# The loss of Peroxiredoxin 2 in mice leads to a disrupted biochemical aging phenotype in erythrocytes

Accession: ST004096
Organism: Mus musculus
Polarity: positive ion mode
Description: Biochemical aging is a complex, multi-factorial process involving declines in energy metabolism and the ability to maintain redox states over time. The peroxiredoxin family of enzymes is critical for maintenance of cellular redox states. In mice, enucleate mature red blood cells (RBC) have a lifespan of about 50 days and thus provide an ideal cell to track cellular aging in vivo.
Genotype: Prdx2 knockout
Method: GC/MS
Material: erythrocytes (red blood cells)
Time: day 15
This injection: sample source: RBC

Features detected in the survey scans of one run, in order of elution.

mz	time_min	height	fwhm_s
204.6	15.15	1.1e5	2
430.1	15.15	8.3e4	3
119.1	15.15	8.0e4	2
117.1	15.15	7.7e4	2
328.1	15.15	7.6e4	7
299.2	15.16	5.7e4	2
131.1	15.16	6.0e4	3
72.2	15.16	2.4e5	1
343.1	15.16	1.2e5	7
163.0	15.16	6.8e4	4
96.8	15.17	6.6e4	2
204.1	15.17	6.4e4	4
205.0	15.17	1.3e5	2
416.2	15.17	6.3e4	3
194.2	15.18	7.2e4	1
210.1	15.18	5.9e4	3
135.2	15.18	8.9e4	3
178.1	15.18	7.8e4	1
116.6	15.18	6.1e4	3
177.3	15.18	5.8e4	1
340.4	15.19	1.0e5	2
430.4	15.19	8.5e4	3
325.5	15.19	7.5e4	3
219.2	15.19	5.9e4	2
203.2	15.20	5.8e4	6
149.1	15.20	8.7e4	3
81.1	15.20	8.2e4	2
265.4	15.20	8.1e4	3
69.1	15.20	5.7e4	1
146.2	15.21	9.9e4	4
145.1	15.21	7.9e4	3
279.0	15.21	5.9e4	2
177.1	15.22	9.0e4	2
205.8	15.23	1.9e5	4
93.1	15.23	6.1e4	4
329.1	15.23	6.9e4	3
76.0	15.23	5.9e4	1
401.1	15.23	5.8e4	4
431.1	15.24	6.1e4	3
132.7	15.24	1.6e5	2
117.0	15.24	1.1e5	3
340.1	15.24	8.4e4	7
129.0	15.24	8.0e4	2
197.1	15.24	6.8e4	2
220.3	15.24	6.7e4	4
134.9	15.25	7.3e4	4
189.2	15.25	6.4e4	3
179.1	15.25	8.5e4	2
131.1	15.25	6.9e4	5
429.2	15.26	1.9e5	1
119.1	15.26	9.2e4	9
148.8	15.26	8.0e4	2
97.1	15.26	7.0e4	1
338.7	15.26	6.5e4	1
280.0	15.26	8.6e4	4
133.8	15.26	6.3e4	3
210.1	15.26	7.5e4	2
95.2	15.27	7.4e4	4
205.1	15.27	1.9e5	11
428.7	15.27	9.3e4	2
279.4	15.28	9.3e4	2
356.3	15.28	7.7e4	3
133.3	15.28	1.2e5	1
177.0	15.29	1.1e5	2
145.3	15.29	7.4e4	4
115.1	15.29	6.1e4	2
325.1	15.30	1.7e5	4
299.1	15.30	7.6e4	3
223.1	15.30	6.0e4	1
268.0	15.31	1.0e5	2
118.6	15.31	7.3e4	3
76.0	15.31	6.2e4	1
176.1	15.31	5.8e4	2
280.4	15.32	1.8e5	3
146.4	15.32	1.7e5	3
163.0	15.32	8.3e4	2
399.1	15.32	7.1e4	2
95.1	15.32	7.7e4	4
117.2	15.32	7.3e4	2
416.2	15.32	5.7e4	2
253.0	15.33	7.8e4	1
97.0	15.33	9.9e4	1
401.2	15.33	9.4e4	2
145.5	15.34	7.4e4	2
219.4	15.34	5.8e4	1
149.0	15.34	6.6e4	2
55.2	15.36	7.1e4	4
203.2	15.36	5.9e4	7
266.7	15.36	1.3e5	4
132.3	15.36	7.3e4	3
195.2	15.36	5.7e4	2
190.5	15.37	8.5e4	2
295.1	15.37	8.0e4	1
130.7	15.37	6.2e4	2
95.8	15.38	1.9e5	1
135.0	15.38	1.1e5	1
129.2	15.38	6.2e4	2
357.2	15.38	5.7e4	7
431.2	15.39	8.9e4	1
132.0	15.39	7.7e4	1
128.6	15.39	7.7e4	2
77.0	15.39	7.2e4	4
430.2	15.39	6.5e4	2
117.0	15.39	7.1e4	5
280.3	15.39	1.4e5	2
133.5	15.39	9.3e4	1
149.3	15.39	8.1e4	2
165.1	15.39	6.4e4	1
315.2	15.40	6.8e4	1
222.2	15.40	6.7e4	2
210.2	15.40	7.9e4	2
194.1	15.40	6.6e4	3
149.0	15.41	8.0e4	2
179.2	15.41	7.0e4	1
87.2	15.42	6.7e4	1
430.8	15.42	6.2e4	2
195.1	15.42	8.1e4	1
219.3	15.42	7.3e4	2
251.1	15.42	7.2e4	3
328.1	15.42	6.9e4	2
415.2	15.43	1.1e5	3
149.4	15.43	7.6e4	1
339.8	15.43	7.2e4	6
415.0	15.43	5.9e4	3
205.6	15.44	1.4e5	2
204.8	15.44	1.1e5	5
253.1	15.44	6.8e4	2
190.9	15.44	2.5e5	4
489.4	15.44	5.9e4	2
192.0	15.44	1.3e5	2
131.0	15.44	7.3e4	4
71.9	15.45	6.5e4	2
176.2	15.45	5.8e4	3
96.8	15.46	5.9e4	1
132.3	15.46	5.6e4	2
72.2	15.46	1.8e5	3
326.2	15.46	7.9e4	8
220.5	15.46	6.9e4	3
77.0	15.46	7.2e4	3
210.1	15.47	6.6e4	2
340.3	15.49	1.3e5	1
222.3	15.49	7.1e4	4
293.9	15.49	5.7e4	2
329.2	15.49	5.7e4	2
163.0	15.49	7.4e4	1
194.3	15.49	6.2e4	1
268.1	15.49	6.1e4	1
96.6	15.50	9.2e4	3
146.4	15.50	1.3e5	2
280.4	15.50	1.3e5	3
206.2	15.51	2.5e5	4
401.1	15.51	1.0e5	2
119.0	15.51	7.2e4	7
324.3	15.51	6.9e4	1
192.5	15.51	1.0e5	2
325.2	15.51	9.8e4	2
135.1	15.51	8.7e4	5
117.1	15.51	8.0e4	3
69.0	15.51	6.5e4	2
149.2	15.52	8.7e4	4
95.2	15.52	8.6e4	2
399.2	15.52	7.8e4	1
269.0	15.52	7.8e4	2
266.3	15.52	6.1e4	7
220.2	15.52	6.0e4	1
220.5	15.53	8.2e4	2
132.0	15.54	7.3e4	5
223.3	15.54	6.5e4	1
343.1	15.54	1.1e5	6
295.1	15.54	8.3e4	2
279.8	15.54	8.0e4	3
429.1	15.55	1.8e5	4
415.1	15.55	9.0e4	3
251.1	15.55	7.9e4	4
219.1	15.56	6.4e4	1
146.6	15.56	1.9e5	1
59.0	15.56	7.3e4	5
204.5	15.56	9.6e4	3
329.1	15.56	5.7e4	2
210.2	15.57	6.8e4	5
268.1	15.57	6.8e4	2
95.6	15.57	1.3e5	1
299.2	15.57	5.8e4	2
342.3	15.58	9.0e4	2
163.2	15.58	5.7e4	1
192.0	15.58	8.7e4	4
325.5	15.58	6.7e4	3
250.7	15.58	6.6e4	2
67.1	15.58	6.1e4	2
489.2	15.58	6.1e4	1
327.0	15.59	1.8e5	12
431.1	15.59	8.9e4	3
253.1	15.59	7.9e4	2
77.7	15.59	6.5e4	3
75.7	15.59	6.2e4	2
295.1	15.59	6.7e4	4
401.2	15.60	7.3e4	3
264.9	15.61	1.1e5	3
131.1	15.61	7.2e4	4
134.2	15.61	6.1e4	3
72.4	15.61	2.4e5	1
204.8	15.61	1.6e5	6
279.5	15.61	7.2e4	5
310.9	15.62	6.4e4	3
327.3	15.63	9.7e4	2
219.2	15.63	6.8e4	1
357.0	15.63	8.3e4	2
163.0	15.63	6.4e4	2
117.2	15.63	6.0e4	2
430.3	15.64	6.4e4	2
132.4	15.65	8.5e4	3
401.2	15.65	7.7e4	1
266.2	15.65	6.3e4	4
135.1	15.66	1.1e5	2
95.4	15.66	7.6e4	3
133.3	15.66	1.4e5	3
328.0	15.66	7.0e4	4
280.3	15.66	1.8e5	2
415.3	15.66	9.5e4	3
71.9	15.66	9.3e4	1
222.3	15.66	6.9e4	3
326.2	15.67	8.7e4	8
400.6	15.67	6.2e4	2
77.2	15.67	5.9e4	1
146.2	15.67	1.1e5	2
97.0	15.67	7.4e4	1
132.0	15.68	5.9e4	1
146.7	15.68	2.1e5	3
177.0	15.68	1.2e5	4
340.3	15.68	9.7e4	4
264.8	15.68	7.4e4	3
189.3	15.68	5.8e4	6
129.1	15.68	5.7e4	1
149.1	15.69	1.1e5	2
118.6	15.69	7.8e4	2
431.2	15.69	7.3e4	1
105.2	15.69	7.0e4	3
117.4	15.69	5.7e4	2
339.0	15.69	6.0e4	2
204.3	15.70	8.0e4	3
148.2	15.70	1.1e5	6
279.9	15.70	1.0e5	3
96.8	15.70	7.8e4	2
284.2	15.70	5.7e4	1
343.1	15.71	1.1e5	7
192.1	15.71	1.1e5	8
249.1	15.71	8.0e4	3
219.2	15.71	8.4e4	2
130.9	15.71	7.3e4	2
279.1	15.71	6.5e4	5
116.6	15.71	5.6e4	1
265.5	15.72	8.8e4	4
248.8	15.72	8.0e4	1
197.3	15.72	7.7e4	1
190.1	15.72	6.4e4	2
97.1	15.72	6.2e4	1
280.6	15.73	2.0e5	3
205.2	15.73	1.7e5	13
325.2	15.73	1.6e5	5
119.1	15.73	7.9e4	3
117.3	15.73	5.9e4	2
268.1	15.74	7.9e4	1
78.1	15.74	7.1e4	1
95.5	15.74	1.1e5	6
267.1	15.75	1.8e5	6
430.1	15.75	1.1e5	2
327.6	15.75	7.0e4	3
71.3	15.75	7.3e4	1
222.1	15.75	6.5e4	2
323.1	15.75	6.2e4	1
356.2	15.76	8.0e4	2
129.0	15.76	6.9e4	2
339.7	15.76	6.5e4	2
269.2	15.76	6.3e4	2
194.0	15.76	6.0e4	2
77.1	15.76	6.4e4	5
431.2	15.76	6.1e4	4
190.6	15.77	1.5e5	3
204.7	15.77	1.2e5	6
202.8	15.77	6.6e4	3
133.4	15.78	1.1e5	3
134.7	15.78	5.8e4	2
197.2	15.78	5.6e4	1
417.1	15.78	6.6e4	1
134.0	15.78	6.4e4	4
192.2	15.78	1.1e5	5
125.1	15.78	1.1e5	1
132.4	15.78	1.1e5	4
253.0	15.78	6.8e4	3
118.8	15.79	6.9e4	3
295.2	15.79	6.6e4	4
340.6	15.79	2.1e5	1
210.1	15.79	7.7e4	2
356.0	15.80	7.5e4	1
146.1	15.80	8.6e4	4
69.2	15.81	6.8e4	3
327.0	15.81	1.4e5	8
401.1	15.81	7.7e4	2
237.1	15.81	5.7e4	4
205.6	15.82	2.1e5	4
162.9	15.82	7.6e4	3
189.1	15.82	5.7e4	2
80.2	15.83	6.7e4	1
145.2	15.83	6.4e4	3
131.0	15.83	8.2e4	2
326.1	15.83	8.2e4	2
340.1	15.83	7.4e4	3
117.1	15.84	7.3e4	3
119.1	15.84	7.2e4	3
269.2	15.85	5.9e4	1
310.9	15.85	1.2e5	3
294.8	15.85	7.5e4	1
71.8	15.85	7.1e4	3
210.2	15.86	8.4e4	1
95.1	15.86	7.9e4	2
338.8	15.86	7.6e4	3
69.2	15.86	7.4e4	2
355.9	15.86	6.7e4	2
313.3	15.86	6.6e4	1
195.2	15.86	5.7e4	1
190.8	15.86	1.9e5	1
312.3	15.86	1.1e5	1
97.1	15.86	7.7e4	2
77.0	15.86	6.9e4	2
129.0	15.87	7.8e4	4
431.2	15.87	7.2e4	1
194.1	15.87	5.9e4	1
327.1	15.87	1.2e5	3
251.0	15.87	1.1e5	3
148.1	15.88	1.3e5	4
295.1	15.88	7.6e4	3
129.3	15.88	5.8e4	2
249.0	15.88	7.8e4	2
269.1	15.88	5.9e4	7
133.3	15.89	1.0e5	2
81.2	15.89	6.6e4	2
415.1	15.90	8.3e4	4
343.4	15.90	6.4e4	2
253.0	15.90	7.5e4	2
222.1	15.90	5.8e4	3
96.1	15.91	2.6e5	7
340.4	15.91	1.3e5	4
280.2	15.91	1.0e5	3
135.1	15.91	9.7e4	1
179.1	15.91	6.2e4	2
279.4	15.91	6.2e4	3
97.0	15.91	1.0e5	2
267.3	15.91	6.9e4	2
220.4	15.91	5.8e4	1
429.1	15.92	1.5e5	8
146.1	15.92	7.2e4	3
160.8	15.92	5.7e4	1
326.9	15.92	1.5e5	2
266.6	15.93	1.1e5	2
324.4	15.93	8.0e4	2
96.6	15.93	6.8e4	3
343.1	15.93	1.1e5	7
131.0	15.93	9.7e4	2
295.1	15.93	8.7e4	2
647.5	15.93	6.6e4	1
204.2	15.94	1.5e5	1
57.1	15.94	7.7e4	3
72.2	15.95	2.0e5	7
431.1	15.95	6.7e4	4
339.6	15.95	6.7e4	2
311.1	15.95	6.7e4	3
161.2	15.95	6.0e4	3
329.0	15.95	5.7e4	2
430.1	15.96	7.4e4	2
103.0	15.96	5.7e4	2
354.6	15.96	5.7e4	5
78.1	15.96	5.9e4	4
339.1	15.96	6.2e4	3
132.3	15.97	9.3e4	2
135.1	15.97	9.1e4	2
203.1	15.97	7.0e4	4
194.0	15.97	6.5e4	2
210.1	15.97	9.0e4	2
129.1	15.97	6.4e4	1
253.2	15.97	6.2e4	2
190.7	15.98	1.7e5	1
59.1	15.98	7.5e4	3
204.0	15.98	8.5e4	2
103.1	15.98	6.3e4	1
119.1	15.98	5.9e4	2
220.9	15.99	1.3e5	2
93.1	15.99	6.3e4	1
177.1	15.99	1.0e5	4
280.2	15.99	9.2e4	2
279.1	15.99	5.7e4	2
117.1	16.00	7.2e4	1
401.1	16.01	6.8e4	1
95.2	16.01	6.5e4	1
279.6	16.01	6.7e4	2
326.1	16.02	1.2e5	2
163.0	16.02	8.5e4	1
489.2	16.02	7.8e4	1
211.2	16.02	5.7e4	1
430.1	16.02	1.2e5	1
97.1	16.03	1.0e5	2
